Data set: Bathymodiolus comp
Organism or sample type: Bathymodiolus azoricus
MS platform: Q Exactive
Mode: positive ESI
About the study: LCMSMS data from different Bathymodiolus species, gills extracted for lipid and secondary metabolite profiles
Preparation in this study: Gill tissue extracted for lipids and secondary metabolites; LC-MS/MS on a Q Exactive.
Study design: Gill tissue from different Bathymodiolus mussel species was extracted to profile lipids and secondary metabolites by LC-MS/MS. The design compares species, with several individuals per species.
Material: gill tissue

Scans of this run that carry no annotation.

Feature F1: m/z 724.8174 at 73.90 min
80.9485:37 90.9771:97 158.9639:50 216.9212:41 226.9520:49 454.7225:83 456.7009:46 468.7387:100 482.7532:81 484.7334:38 504.7813:45 562.6887:38 576.7024:37 592.7009:38

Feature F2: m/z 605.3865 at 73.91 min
80.9484:6 82.9455:1 90.9770:8 158.9640:3 206.8940:2 216.9229:10 218.9209:1 226.9516:4 264.9295:1 361.7482:1 416.3182:1 605.3871:100

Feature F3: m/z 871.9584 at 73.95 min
80.9484:13 90.9772:38 158.9643:22 216.9225:18 226.9517:33 423.8308:12 437.8470:14 439.8277:12 469.8380:15 481.8749:35 483.8555:12 494.8923:11 495.8892:100 496.8910:15

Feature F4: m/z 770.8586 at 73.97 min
66.9320:10 90.9771:29 158.9641:27 184.0735:34 216.9229:17 226.9515:100 468.7384:28 470.7178:10 482.7543:64 496.7697:44 498.7516:18 516.7610:23 558.8080:10 572.8214:15

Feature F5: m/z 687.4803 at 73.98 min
59.0499:1 80.9485:7 82.9456:4 90.9771:16 151.9857:5 158.9643:10 169.9954:22 216.9235:6 218.9211:6 226.9511:13 389.2151:4 391.2296:18 491.8739:1 687.4805:100

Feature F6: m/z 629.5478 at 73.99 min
80.9485:6 82.9456:1 90.9772:14 158.9640:6 216.9229:5 226.9517:6 240.2323:17 268.2635:20 301.1416:6 301.2849:6 329.3161:5 387.8737:1 549.7500:1 629.5494:100

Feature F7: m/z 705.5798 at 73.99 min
59.0500:6 63.9077:5 80.9483:37 90.9772:100 158.9640:63 176.9214:4 198.9573:7 216.9229:32 218.9199:9 226.9511:79 228.9562:6 287.8216:5 573.4484:9 705.5775:88

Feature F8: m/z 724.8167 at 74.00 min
90.9771:97 158.9642:44 216.9235:38 226.9516:68 454.7234:75 456.7013:65 468.7385:96 482.7530:100 484.7341:54 502.7453:57 555.7844:33 562.6918:60 576.7078:44 592.7018:34

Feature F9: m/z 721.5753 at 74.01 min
59.0499:5 80.9483:25 90.9771:69 148.0134:33 158.9640:35 216.9229:27 226.9513:39 367.3227:6 411.2854:7 480.7558:6 596.5396:32 614.5479:29 676.2274:5 721.5756:100

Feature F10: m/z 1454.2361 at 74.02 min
121.1020:2 158.9643:12 216.9228:4 226.9519:16 545.4589:23 546.4621:2 547.4727:3 567.4372:30 569.4534:7 655.5625:8 687.4834:3 821.6620:100 822.6636:17 1451.5824:2

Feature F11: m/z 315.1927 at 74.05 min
84.0814:4 90.9770:7 102.9486:8 144.9954:6 163.0057:9 197.9203:5 218.1907:4 240.2327:5 254.2119:100 254.2482:47 255.1570:6 255.2147:7 269.2670:30 270.2433:4

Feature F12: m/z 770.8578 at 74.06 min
90.9771:32 158.9640:28 184.0734:35 216.9226:21 226.9516:100 468.7401:32 470.7159:12 482.7542:70 496.7704:49 498.7504:23 516.7606:24 530.7773:12 558.8058:13 572.8189:17

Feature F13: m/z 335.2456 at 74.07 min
62.9825:19 80.9484:18 90.9772:20 102.9488:8 116.9640:7 119.9511:7 132.9589:10 219.8755:7 238.2166:65 274.1931:100 275.1973:7 303.1412:32 320.9039:9 324.9007:7

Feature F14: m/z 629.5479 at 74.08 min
59.0499:1 80.9484:2 82.9454:1 90.9769:6 158.9643:4 216.9243:1 226.9516:3 240.2322:11 268.2638:12 301.1410:2 301.2852:3 329.3166:2 595.1492:1 629.5483:100

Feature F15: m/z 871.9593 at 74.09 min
80.9485:19 90.9771:40 158.9640:24 216.9228:17 226.9509:40 423.8326:19 437.8503:18 439.8274:7 469.8385:7 481.8752:32 483.8562:7 495.8888:100 496.8893:7 687.4803:15

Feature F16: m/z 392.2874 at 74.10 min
57.0707:13 62.9825:6 71.0862:14 90.9772:3 149.0234:100 150.0266:13 167.0339:8 198.9567:3 325.8106:2 336.8023:3 350.8187:2 354.8136:2 355.8214:4 356.8284:7

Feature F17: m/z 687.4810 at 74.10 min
80.9485:8 82.9453:1 90.9772:16 151.9848:4 158.9639:8 169.9955:21 216.9233:4 218.9202:5 226.9520:13 389.2123:1 391.2308:4 522.0710:1 537.7216:1 687.4794:100

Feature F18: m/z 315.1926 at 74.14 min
90.9771:5 102.9487:8 144.9949:7 163.0055:10 240.2323:5 254.2117:100 254.2480:50 255.1575:7 255.2153:7 255.2506:4 268.2632:4 269.2667:31 270.2425:7 270.2706:5

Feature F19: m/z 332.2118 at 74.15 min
98.9845:3 268.2634:3 269.2666:9 270.2698:33 271.2723:3 322.9025:2 332.2122:100

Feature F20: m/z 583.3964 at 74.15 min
80.9484:10 82.9455:3 89.9846:2 90.9771:21 101.0602:2 107.9673:4 118.0838:2 126.0737:1 158.9640:14 216.9248:2 226.9520:15 515.2654:12 583.3975:100

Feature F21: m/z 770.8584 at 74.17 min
90.9771:33 158.9641:33 184.0734:37 216.9226:16 226.9515:100 454.7206:11 468.7393:45 482.7548:85 496.7698:70 498.7492:27 516.7604:29 558.8074:13 564.7799:12 572.8223:23

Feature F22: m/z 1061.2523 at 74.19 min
80.9485:3 90.9771:13 135.8644:1 158.9641:9 168.1097:1 184.0741:1 216.9232:6 220.8152:1 226.9520:9 687.4851:1 786.4969:1 798.5266:1 926.3977:1 1061.2507:100

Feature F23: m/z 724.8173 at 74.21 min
90.9771:100 158.9639:46 216.9228:39 226.9514:61 454.7229:87 456.7021:44 468.7383:88 482.7536:68 484.7333:38 502.7439:40 504.7758:33 519.7659:30 562.6904:60 576.7078:47

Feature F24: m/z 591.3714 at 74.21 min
62.9823:1 80.9486:6 82.9454:1 89.0600:1 90.9772:13 158.9646:6 216.9214:4 226.9504:4 226.9708:1 372.2811:1 377.1160:1 387.0120:1 545.3602:3 591.3699:100

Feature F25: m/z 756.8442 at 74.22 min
80.9486:30 90.9772:65 158.9640:44 169.9952:6 184.0739:46 216.9222:32 218.9204:7 226.9514:51 236.1089:6 432.3045:7 687.4772:7 688.4854:100 689.4871:25 715.1301:6

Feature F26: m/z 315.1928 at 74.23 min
62.9825:4 66.9452:5 90.9771:7 102.9484:9 144.9950:7 163.0058:8 197.9200:4 240.2330:5 254.2120:100 254.2482:50 255.2155:7 268.2644:5 269.2667:32 270.2427:5

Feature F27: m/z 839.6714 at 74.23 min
80.9484:16 90.9771:34 158.9640:26 184.0735:30 216.9232:20 226.9515:100 293.2094:39 423.8326:11 495.8896:27 547.4738:13 569.4517:12 585.4483:80 586.4512:17 839.6768:84

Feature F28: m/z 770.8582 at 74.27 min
80.9484:12 90.9770:28 158.9640:25 184.0733:34 216.9230:18 226.9515:100 454.7217:11 468.7388:38 482.7539:77 496.7700:55 498.7502:28 516.7590:30 530.7748:11 572.8229:21

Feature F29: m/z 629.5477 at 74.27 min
80.9484:31 82.9455:5 90.9771:65 158.9639:39 216.9235:34 218.9211:5 226.9512:44 240.2321:100 268.2637:99 269.2675:6 301.1422:27 301.2844:27 329.3162:22 629.5555:99

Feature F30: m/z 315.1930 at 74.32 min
80.9484:4 90.9773:5 102.9486:10 116.9640:6 144.9954:6 163.0058:9 254.2119:100 254.2482:55 255.1568:4 255.2151:8 255.2521:4 269.2667:30 270.2422:5 308.8076:4
